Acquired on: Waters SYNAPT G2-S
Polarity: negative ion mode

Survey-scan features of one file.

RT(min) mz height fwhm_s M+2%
10.96 584.789 2.8e2 20 -
11.02 652.789 7.5e2 88 -
11.02 321.209 3.3e2 81 -
11.02 792.857 2.8e2 53 -
11.02 596.840 2.7e2 109 -
11.02 653.784 2.3e2 28 -
11.02 621.846 2.3e2 88 -
11.07 737.595 5.5e2 15 -
11.07 698.785 3.1e2 15 -
11.07 176.895 1.4e2 28 -
11.15 678.804 5.3e2 106 -
11.15 125.929 3.5e2 204 -
11.15 722.775 2.7e2 88 -
11.15 444.894 2.2e2 40 -
11.15 417.876 1.7e2 36 -
11.21 723.575 5.5e2 20 -
11.21 720.789 3.9e2 40 -
11.21 586.803 2.7e2 36 -
11.21 128.035 2.5e2 43 -
11.21 644.757 2.3e2 40 -
11.21 711.753 1.4e2 25 -
11.29 526.768 2.9e2 36 -
11.29 374.819 2.8e2 53 -
11.29 476.841 2.8e2 45 -
11.29 250.144 2.4e2 56 -
11.29 560.802 2.1e2 48 -
11.29 277.067 1.6e2 40 -
11.29 658.732 1.3e2 35 -
11.35 689.835 2.5e2 45 -
11.35 754.722 2.3e2 60 -
11.35 738.747 2.2e2 80 -
11.35 180.923 1.8e2 20 -
11.43 804.740 7.8e2 48 -
11.43 752.714 5.4e2 12 -
11.43 842.775 3.8e2 109 -
11.43 237.945 3.5e2 93 -
11.43 848.722 2.5e2 45 -
11.43 144.046 2.2e2 56 -
11.43 622.837 2.1e2 53 -
11.48 730.817 3.2e2 153 -
